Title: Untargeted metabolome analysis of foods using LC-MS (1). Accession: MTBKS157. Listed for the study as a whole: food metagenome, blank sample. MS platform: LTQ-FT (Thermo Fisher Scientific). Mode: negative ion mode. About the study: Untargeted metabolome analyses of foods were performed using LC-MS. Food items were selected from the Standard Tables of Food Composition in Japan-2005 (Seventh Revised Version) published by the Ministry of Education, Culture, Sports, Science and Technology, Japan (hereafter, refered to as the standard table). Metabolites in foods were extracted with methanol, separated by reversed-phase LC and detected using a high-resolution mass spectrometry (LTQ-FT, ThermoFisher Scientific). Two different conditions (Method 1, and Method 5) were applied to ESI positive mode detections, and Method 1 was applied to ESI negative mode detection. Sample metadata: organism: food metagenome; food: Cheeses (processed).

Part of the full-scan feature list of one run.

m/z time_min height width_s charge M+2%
578.341 8.54 2.0e5 51 1 3
1184.664 10.09 2.0e5 32 1 17
621.010 10.51 2.9e5 23 1 4
756.985 10.54 3.4e5 23 1 4
688.997 10.54 3.3e5 25 - -
824.973 10.57 3.3e5 27 1 5
892.961 10.60 2.6e5 25 1 5
960.948 10.64 2.1e5 29 1 6
384.935 10.85 3.9e5 29 1 -
588.897 10.95 1.5e6 29 1 3
656.884 10.95 1.3e6 29 1 3
724.871 10.95 1.2e6 28 1 3
792.859 10.95 1.0e6 28 1 4
860.847 10.95 7.0e5 26 1 4
452.923 10.95 5.6e5 35 1 3
928.835 10.95 4.3e5 26 1 6
996.823 10.95 3.4e5 17 1 -
520.910 10.97 7.7e5 34 - -
384.935 10.97 4.3e5 9 - -
316.948 10.97 3.5e5 35 - -
1064.811 10.97 2.0e5 17 1 -
690.878 10.97 1.8e5 17 1 -
758.866 10.97 1.8e5 17 - -
956.782 11.03 2.2e5 8 - -
662.850 11.03 2.0e5 8 - -
888.795 11.03 1.9e5 8 - -
730.837 11.03 1.9e5 8 - -
594.863 11.07 2.3e5 11 - -
526.876 11.07 1.7e5 11 - -
646.834 11.10 1.7e5 11 - -
630.818 11.14 1.9e5 11 - -
562.831 11.14 1.8e5 9 - -
377.086 11.78 1.9e5 25 1 29
445.205 11.88 4.5e5 13 1 -
362.120 12.29 2.3e5 12 1 1
519.224 12.62 3.5e5 14 1 4
385.173 12.81 2.8e5 14 1 -
760.312 12.85 1.7e5 14 1 7
875.339 12.92 1.7e5 12 1 8
778.434 13.24 2.6e5 11 1 24
